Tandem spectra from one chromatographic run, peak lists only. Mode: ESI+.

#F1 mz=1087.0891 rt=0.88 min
large (> 50 %): 922.011
medium (15–50 %): 166.085 / 923.013
small (≤ 15 %): 103.056 / 120.078 / 162.808 / 166.114 / 188.069 / 284.125 / 366.159 / 569.309 / 643.023 / 925.015

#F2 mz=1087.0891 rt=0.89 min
large (> 50 %): 922.010
medium (15–50 %): 923.019
small (≤ 15 %): 120.080 / 149.059 / 166.086 / 167.089 / 327.134 / 445.078 / 781.756 / 886.206 / 904.743 / 922.226 / 924.008 / 925.044 / 1004.852

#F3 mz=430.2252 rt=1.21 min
large (> 50 %): 203.104
medium (15–50 %): 86.095 / 118.087 / 120.079 / 129.102 / 131.002 / 156.086 / 166.083 / 169.097 / 210.118 / 218.068 / 249.086 / 257.122 / 283.125 / 300.175 / 335.165 / 337.102 / 358.207

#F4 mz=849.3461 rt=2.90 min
large (> 50 %): 262.101 / 375.184 / 475.167 / 588.248 / 849.349
medium (15–50 %): 231.099 / 242.149 / 244.090 / 245.078 / 299.154 / 341.179 / 358.158 / 457.167 / 486.218 / 487.213 / 571.243 / 716.305 / 845.369

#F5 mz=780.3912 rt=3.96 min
large (> 50 %): 780.389
small (≤ 15 %): 115.089 / 155.088 / 211.141 / 215.141 / 229.155 / 244.129 / 245.119 / 263.138 / 308.195 / 341.182 / 358.136 / 391.201 / 530.300 / 550.284 / 681.330 / 681.395 / 682.329

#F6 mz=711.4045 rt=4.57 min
large (> 50 %): 344.183
medium (15–50 %): 133.034 / 199.112 / 200.137 / 227.103 / 229.154 / 244.127 / 245.110 / 296.192 / 317.077 / 326.174 / 345.188 / 397.251 / 414.730 / 432.734 / 496.316 / 562.291 / 586.763

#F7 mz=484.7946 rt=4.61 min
large (> 50 %): 297.187 / 397.243
medium (15–50 %): 169.133 / 195.110 / 197.134 / 199.135 / 279.171 / 297.687 / 298.181 / 299.176 / 314.184 / 342.182 / 346.724 / 376.219 / 395.265 / 396.267 / 398.249 / 478.293

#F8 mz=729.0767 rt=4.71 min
large (> 50 %): 344.180 / 583.324
medium (15–50 %): 86.095 / 131.116 / 227.103 / 245.133 / 265.082 / 343.187 / 345.185 / 417.752 / 472.295 / 473.773 / 517.307 / 584.333 / 688.629
small (≤ 15 %): 200.138 / 201.089 / 456.330

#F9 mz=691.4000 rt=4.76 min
large (> 50 %): 344.182 / 583.319
medium (15–50 %): 88.041 / 133.085 / 199.106 / 201.126 / 211.143 / 214.143 / 227.102 / 314.183 / 367.222 / 472.290 / 474.282 / 478.192 / 522.665 / 523.803 / 555.309 / 683.381

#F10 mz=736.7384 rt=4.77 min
large (> 50 %): 200.139 / 227.101 / 228.134 / 344.178
medium (15–50 %): 118.083 / 165.101 / 229.158 / 245.114 / 326.171 / 345.183 / 405.225 / 468.268 / 472.298 / 474.740 / 516.803 / 555.764 / 583.324 / 584.322

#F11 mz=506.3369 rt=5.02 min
large (> 50 %): 115.036 / 413.263 / 506.334
medium (15–50 %): 112.990 / 116.986 / 164.915 / 170.073 / 195.038 / 205.993 / 216.966 / 233.953 / 252.831 / 253.717 / 308.018 / 359.100 / 360.016 / 367.161 / 496.350

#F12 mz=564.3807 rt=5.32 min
large (> 50 %): 564.382
medium (15–50 %): 152.145 / 153.005 / 182.047 / 200.988 / 254.043 / 268.179 / 280.083 / 280.892 / 328.972 / 334.170 / 362.968 / 365.282 / 372.943 / 381.033 / 400.667 / 406.938 / 469.168

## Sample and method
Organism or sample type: Pseudomonas aeruginosa
Acquired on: maXis
Preparation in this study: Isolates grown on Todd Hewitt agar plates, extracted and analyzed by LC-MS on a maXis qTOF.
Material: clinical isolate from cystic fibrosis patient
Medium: Todd Hewitt agar
Study: CF Strains Todd Hewitt Agar
